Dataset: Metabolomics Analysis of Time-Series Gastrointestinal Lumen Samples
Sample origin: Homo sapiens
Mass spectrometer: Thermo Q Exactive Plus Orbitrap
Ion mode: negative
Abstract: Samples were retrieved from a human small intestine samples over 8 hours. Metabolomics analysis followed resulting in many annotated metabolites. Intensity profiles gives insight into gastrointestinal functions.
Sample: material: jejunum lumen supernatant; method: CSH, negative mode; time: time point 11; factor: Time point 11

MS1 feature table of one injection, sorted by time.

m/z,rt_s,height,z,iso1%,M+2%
213.0183,364,1.3e5,-,-,-
118.0282,364,2.1e5,-,-,-
279.2319,364,1.5e5,-,-,-
330.9988,364,1.2e5,-,-,-
508.3476,364,1.2e5,-,-,-
227.2005,365,1.2e5,-,-,-
116.0238,365,1.2e5,-,-,-
466.4694,365,1.2e5,-,-,-
215.0086,366,1.6e5,-,-,-
838.4772,366,1.8e5,2,66,-
501.4297,367,2.8e5,1,35,-
213.0887,367,1.7e5,-,-,-
232.9781,367,1.7e5,-,-,-
404.8957,368,1.2e5,-,-,-
233.9229,369,1.4e5,-,-,-
920.6486,369,1.4e5,-,-,-
902.5126,370,1.0e5,-,-,-
126.9999,371,9.1e5,-,-,-
214.0648,371,1.2e5,-,-,-
215.0810,371,1.0e5,-,-,-
358.9448,372,1.4e5,-,-,-
877.6352,372,1.2e5,-,-,-
840.6529,373,1.9e5,-,-,-
212.0996,373,1.5e5,-,-,-
900.6757,373,1.2e5,1,40,-
426.9321,373,9.6e4,-,-,-
876.6315,373,1.9e5,-,-,-
519.4403,373,1.1e5,-,-,-
116.9709,374,1.8e5,-,-,-
501.4300,374,1.3e5,-,-,-
878.6320,374,1.2e5,-,-,-
495.3958,374,4.0e5,1,43,38
374.8936,374,9.7e4,-,-,-
459.4194,375,8.0e5,1,26,-
841.6550,375,1.3e5,-,-,-
214.0804,375,9.5e5,-,-,-
505.4250,375,1.3e5,-,-,-
240.9445,376,1.0e5,-,-,-
483.3264,376,2.0e5,-,-,-
288.9077,376,2.1e5,-,-,-
325.1832,376,2.0e5,-,-,-
284.2668,376,1.4e5,-,-,-
334.1057,376,1.3e5,-,-,-
439.2823,377,2.4e5,-,-,-
409.4037,377,1.8e5,-,-,-
316.1031,377,1.3e5,-,-,-
138.0180,377,1.0e5,-,-,-
156.9418,377,1.9e5,-,-,-
492.3603,377,1.8e5,-,-,-
220.0190,378,1.6e5,-,-,-
447.2169,378,1.6e5,-,-,-
508.3479,378,1.5e5,-,-,-
298.1290,378,1.4e5,-,-,-
882.5438,378,1.4e5,1,42,-
800.5405,378,6.1e5,1,44,-
286.9109,378,3.7e5,-,-,-
212.9257,378,2.9e5,-,-,-
176.9479,378,2.8e5,-,-,-
311.1677,378,2.7e5,-,-,-
135.0342,378,2.6e5,-,-,-
449.3110,378,2.4e5,1,28,-
211.2269,378,2.1e5,-,-,-
215.0813,378,1.1e5,-,-,-
174.9523,378,7.1e5,-,-,-
208.9335,378,5.9e5,-,-,-
368.2458,378,4.1e5,-,-,-
234.9197,378,2.7e5,-,-,-
469.2643,378,2.4e5,-,-,-
419.3185,378,2.3e5,-,-,-
786.5246,378,1.8e5,-,-,-
344.1345,378,1.5e5,-,-,-
287.9936,378,1.3e5,-,-,-
212.0516,379,2.6e5,-,-,-
445.2202,379,2.5e5,1,46,-
394.2616,379,2.0e5,-,-,-
393.2943,379,1.8e5,-,-,-
213.1356,379,1.5e5,-,-,-
370.2428,379,1.5e5,-,-,-
297.1520,379,1.1e5,-,-,-
269.0875,379,1.0e5,-,-,-
262.0201,379,2.5e5,-,-,-
155.9454,379,1.6e5,-,-,-
507.3729,379,1.6e5,-,-,-
297.9964,379,1.4e5,-,-,-
226.0896,379,1.2e5,-,-,-
232.9782,380,2.1e5,-,-,-
482.3313,380,1.6e5,-,-,-
213.0220,380,1.4e5,-,-,-
210.9304,380,3.0e5,-,-,-
292.8905,380,2.3e5,-,-,-
156.9795,380,1.2e5,-,-,-
370.8675,381,1.0e5,-,-,-
212.0959,381,2.4e5,-,-,-
917.0148,381,2.0e5,-,-,-
146.0232,381,1.1e5,-,-,-
628.5470,382,1.5e5,-,-,-
216.0760,382,9.8e4,-,-,-
917.5184,382,9.3e4,-,-,-
600.5112,383,2.8e5,1,54,39
545.5375,383,2.7e5,-,-,-
642.5298,383,1.5e5,-,-,-
828.6469,383,9.8e4,-,-,-
933.5306,383,1.2e5,-,-,-
394.2617,384,1.1e5,-,-,-
440.9964,384,9.4e4,-,-,-
212.0202,384,9.8e5,-,-,-
212.0993,385,1.8e5,-,-,-
300.9113,385,9.5e4,-,-,-
143.0698,385,9.4e4,-,-,-
933.0281,385,1.5e5,-,-,-
213.0888,385,1.4e5,-,-,-
135.0342,386,2.3e5,-,-,-
934.6644,386,1.7e5,-,-,-
292.9450,386,1.0e5,-,-,-
146.9643,386,1.2e5,-,-,-
382.9141,386,1.0e5,-,-,-
808.6063,387,2.3e5,1,67,-
233.9231,387,1.6e5,-,-,-
832.6496,387,1.4e5,-,-,-
508.3474,387,1.2e5,-,-,-
212.0512,387,2.3e5,-,-,-
218.9624,387,1.0e5,-,-,-
310.9012,388,1.9e5,-,-,-
148.1116,388,1.6e5,-,-,-
810.6051,388,1.2e5,-,-,-
216.0759,389,1.2e5,-,-,-
212.1335,389,8.8e5,-,-,-
211.0659,389,9.2e4,-,-,-
135.0342,390,2.2e5,-,-,-
404.8960,390,1.2e5,-,-,-
861.5002,390,9.9e4,2,145,-
440.9964,391,9.2e4,-,-,-
212.0960,392,2.2e5,-,-,-
212.0477,392,1.7e5,-,-,-
135.0341,392,2.1e5,-,-,-
212.0142,392,9.8e5,-,-,-
644.5373,392,6.8e5,1,43,41
854.6634,392,4.7e5,1,56,-
668.5819,392,1.5e5,-,-,-
482.3316,392,1.3e5,-,-,-
671.5564,392,1.2e5,-,-,-
213.0891,393,1.8e5,-,-,-
344.9292,393,1.4e5,-,-,-
212.1026,393,1.4e5,-,-,-
608.5612,393,1.0e5,-,-,-
409.2435,393,1.2e5,-,-,-
215.0669,393,9.4e4,-,-,-
325.1833,394,1.5e5,-,-,-
647.5382,394,9.5e4,-,-,-
291.0430,394,9.4e4,-,-,-
212.9263,395,3.3e5,-,-,-
211.2264,395,2.6e5,-,-,-
227.2007,395,9.6e4,-,-,-
602.5272,396,1.1e5,-,-,-
842.6701,396,9.8e4,-,-,-
599.5272,396,4.6e5,1,45,-
816.6557,396,1.4e5,1,36,-
852.6320,396,1.1e5,-,-,-
138.0181,396,1.1e5,-,-,-
876.6771,396,1.1e5,-,-,-
619.4605,396,1.2e5,-,-,-
626.5461,396,1.1e5,-,-,-
279.2319,397,1.4e5,-,-,-
529.4609,397,7.4e5,1,40,-
601.5246,397,1.3e5,-,-,-
143.1062,397,2.9e5,-,-,-
212.0994,397,2.4e5,-,-,-
137.0260,397,1.2e5,-,-,-
623.5713,398,1.9e5,1,31,-
213.1358,398,1.5e5,-,-,-
924.5249,399,2.0e5,1,26,-
925.0274,399,1.0e5,-,-,-
212.1274,399,9.6e5,-,-,-
211.0660,400,1.1e5,-,-,-
924.0240,400,1.7e5,-,-,-
215.0810,400,9.9e4,-,-,-
212.0137,401,8.7e5,-,-,-
836.6208,401,1.2e5,-,-,-
423.4197,401,3.6e5,1,31,-
858.6667,401,1.5e5,1,78,-
344.9782,401,1.0e5,-,-,-
374.8933,402,1.1e5,-,-,-
146.9644,402,9.7e4,-,-,-
834.6223,403,2.7e5,1,54,-
798.6451,403,1.7e5,-,-,-
213.1327,403,1.5e5,-,-,-
370.8673,403,1.2e5,-,-,-
455.0125,403,9.4e4,-,-,-
852.4955,404,1.6e5,-,-,-
276.9905,404,1.7e5,-,-,-
137.0260,404,1.1e5,-,-,-
418.9117,405,1.3e5,-,-,-
276.9420,405,1.1e5,-,-,-
215.0809,405,9.9e4,-,-,-
256.0819,405,9.5e4,-,-,-
146.0232,405,9.5e4,-,-,-
115.9191,406,1.3e5,-,-,-
146.9644,406,1.1e5,-,-,-
292.9450,406,9.7e4,-,-,-
801.5949,407,5.7e5,1,58,38
765.6175,407,5.3e5,-,-,-
486.8988,407,1.1e5,-,-,-
811.6233,407,9.3e4,-,-,-
269.0876,407,1.1e5,-,-,-
344.9295,407,1.3e5,-,-,-
766.6212,408,3.1e5,-,-,-
396.9295,408,1.3e5,-,-,-
300.9111,408,1.1e5,-,-,-
212.0960,409,2.7e5,-,-,-
215.0806,409,1.0e5,-,-,-
137.0259,409,1.3e5,-,-,-
215.0811,410,1.1e5,-,-,-
483.3264,410,2.4e5,1,21,-
230.0479,410,1.8e5,-,-,-
396.9293,410,1.6e5,-,-,-
139.0055,411,4.4e5,-,-,-
284.2667,411,1.9e5,-,-,-
394.2616,411,1.8e5,-,-,-
282.2510,411,1.8e5,-,-,-
619.4600,411,1.7e5,-,-,-
508.3478,411,1.4e5,-,-,-
132.6189,411,1.2e5,-,-,-
491.3579,411,9.4e5,1,33,-
506.3760,411,8.9e5,1,25,-
132.3651,411,5.3e5,-,-,-
449.3110,411,4.2e5,1,35,-
464.3289,411,4.1e5,-,-,-
132.3683,411,2.7e5,-,-,-
439.2821,411,2.5e5,-,-,-
419.3185,411,2.4e5,1,27,-
482.3317,411,1.9e5,-,-,-
529.2355,411,1.9e5,-,-,-
132.6160,411,1.8e5,-,-,-
298.1291,411,1.8e5,-,-,-
529.6927,411,1.8e5,-,-,-
577.4130,411,1.7e5,-,-,-
316.1032,411,1.5e5,-,-,-
426.9321,411,1.3e5,-,-,-
858.6659,412,3.0e5,-,-,-
135.0342,412,2.6e5,-,-,-
344.1344,412,1.7e5,-,-,-
370.2427,412,1.5e5,-,-,-
440.9473,412,1.1e5,3,54,-
212.9259,413,3.4e5,-,-,-
859.6695,413,1.7e5,-,-,-
507.5130,413,1.4e5,-,-,-
834.6216,413,2.6e5,-,-,-
213.0226,413,1.3e5,-,-,-
878.6476,414,2.2e5,1,32,-
798.6447,414,2.0e5,1,67,-
325.1833,414,1.9e5,-,-,-
902.6912,414,1.7e5,-,-,-
836.6205,414,1.1e5,-,-,-
842.6705,414,1.7e5,1,72,-
627.5190,414,1.1e5,-,-,-
830.6708,415,1.1e5,-,-,-
658.5663,417,8.2e5,1,41,13
212.0996,417,2.0e5,-,-,-
634.5216,418,5.2e5,1,45,37
155.9454,418,1.6e5,-,-,-
213.1326,418,1.5e5,-,-,-
215.0814,418,1.2e5,-,-,-
644.5500,418,1.1e5,-,-,-
137.0258,418,1.1e5,-,-,-
213.0152,418,1.1e5,-,-,-
269.2479,418,1.4e5,-,-,-
455.0127,418,1.2e5,-,-,-
157.0855,419,1.7e5,-,-,-
233.9229,420,1.2e5,-,-,-
300.9111,420,1.0e5,-,-,-
414.8859,421,1.3e5,-,-,-
215.0812,421,1.1e5,-,-,-
212.9265,421,2.9e5,-,-,-
176.9480,421,2.2e5,-,-,-
135.0342,421,2.2e5,-,-,-
116.0238,422,9.9e4,-,-,-
316.9831,422,9.9e4,-,-,-
119.0235,422,9.5e4,-,-,-
288.9078,423,1.8e5,-,-,-
138.0181,423,9.9e4,-,-,-
445.2201,424,2.3e5,1,21,-
628.5425,424,1.9e5,1,62,-
334.1057,424,1.1e5,-,-,-
620.4616,424,9.9e4,-,-,-
137.0259,424,1.3e5,-,-,-
232.9781,424,1.9e5,-,-,-
276.9907,425,1.9e5,-,-,-
213.0889,425,1.8e5,-,-,-
394.2616,425,1.3e5,-,-,-
212.0482,425,1.6e5,-,-,-
305.0584,425,1.0e5,-,-,-
139.0054,425,3.3e5,-,-,-
577.4129,425,1.7e5,1,29,-
366.9924,425,1.1e5,-,-,-
819.6366,425,9.6e4,-,-,-
135.0342,426,2.4e5,-,-,-
282.2509,426,1.6e5,-,-,-
199.1693,426,1.5e5,-,-,-
449.3112,426,2.6e5,1,22,-
344.1343,426,1.6e5,-,-,-
445.3525,426,1.1e5,-,-,-
211.0661,427,1.0e5,-,-,-
212.1269,427,9.3e5,-,-,-
507.3739,427,1.5e5,-,-,-
240.9446,428,1.1e5,-,-,-
305.0584,428,9.8e4,-,-,-
528.4489,429,5.2e5,1,23,-
310.9011,429,1.5e5,-,-,-
409.2435,429,1.0e5,-,-,-
391.2734,430,9.9e4,-,-,-
141.0456,430,9.9e4,-,-,-
812.6602,431,1.4e5,-,-,-
849.6406,431,1.2e5,-,-,-
455.0125,432,1.0e5,-,-,-
848.6373,432,2.2e5,-,-,-
872.6813,432,1.5e5,-,-,-
233.9231,432,1.4e5,-,-,-
287.9934,432,9.9e4,-,-,-
286.9109,433,3.1e5,-,-,-
344.9292,433,1.4e5,-,-,-
619.4596,433,1.1e5,-,-,-
116.9269,433,1.3e5,-,-,-
140.9846,433,1.2e5,-,-,-
212.9259,433,2.1e5,-,-,-
779.5972,433,1.3e5,1,43,-
412.9164,433,1.0e5,-,-,-
214.0803,434,9.2e5,1,14,-
316.9831,434,1.2e5,-,-,-
269.2480,434,1.1e5,-,-,-
146.9644,435,9.9e4,-,-,-
844.6863,435,2.9e5,1,47,-
904.7075,435,2.3e5,1,51,-
212.1037,435,1.4e5,-,-,-
135.0342,435,2.4e5,-,-,-
213.1353,435,1.7e5,-,-,-
880.6631,436,2.2e5,1,56,24
292.8904,436,1.6e5,-,-,-
218.9624,436,1.1e5,-,-,-
284.2667,436,1.6e5,-,-,-
619.4599,436,1.3e5,-,-,-
439.2821,436,1.3e5,-,-,-
212.9265,437,2.8e5,-,-,-
211.2261,437,2.1e5,-,-,-
651.6034,437,1.2e5,-,-,-
211.0661,437,9.6e4,-,-,-
630.5581,437,1.1e5,-,-,-
627.5584,438,2.0e5,1,61,24
412.9163,438,1.4e5,-,-,-
508.9347,439,1.0e5,-,-,-
447.2166,440,1.1e5,-,-,-
763.6023,440,3.4e5,1,66,-
886.6976,440,1.1e5,-,-,-
135.0342,441,2.4e5,-,-,-
215.0811,441,1.1e5,-,-,-
213.0193,442,1.4e5,-,-,-
287.9935,442,1.1e5,-,-,-
862.6530,442,1.4e5,-,-,-
143.1062,442,2.8e5,-,-,-
869.5571,443,5.7e5,-,-,-
716.5948,443,1.4e5,-,-,-
642.5582,443,1.3e5,-,-,-
292.9450,443,1.1e5,-,-,-
215.0809,444,1.0e5,-,-,-
705.5507,444,9.3e4,-,-,-
212.0483,444,1.5e5,-,-,-
871.5640,444,1.4e5,-,-,-
212.1023,444,1.3e5,-,-,-
370.2426,444,1.1e5,-,-,-
374.8933,444,9.7e4,-,-,-
870.5607,445,4.4e5,-,-,-
394.2617,445,1.5e5,-,-,-
276.9419,445,1.5e5,-,-,-
440.9476,446,1.1e5,-,-,-
382.9141,446,1.5e5,-,-,-
381.0079,446,1.5e5,-,-,-
455.0124,447,1.7e5,-,-,-
269.0876,447,1.2e5,-,-,-
139.0055,447,4.5e5,-,-,-
276.9907,447,2.1e5,-,-,-
451.4505,447,2.0e5,-,-,-
297.9967,447,1.5e5,-,-,-
212.1271,448,9.9e5,-,-,-
826.6761,450,2.8e5,-,-,-
156.9419,450,1.3e5,-,-,-
445.3523,450,1.1e5,-,-,-
705.5508,450,9.9e4,-,-,-
146.0232,451,1.1e5,-,-,-
872.6821,451,1.0e5,1,46,-
886.6970,451,3.9e5,-,-,-
135.0342,451,2.8e5,-,-,-
215.0810,451,9.8e4,-,-,-
212.0992,451,1.5e5,-,-,-
157.0855,451,1.3e5,-,-,-
862.6533,452,4.7e5,1,46,42
211.0660,452,1.0e5,-,-,-
887.7003,452,2.3e5,-,-,-
827.6791,452,1.8e5,-,-,-
865.6548,452,1.0e5,-,-,-
374.8934,452,1.0e5,-,-,-
212.9264,453,2.7e5,-,-,-
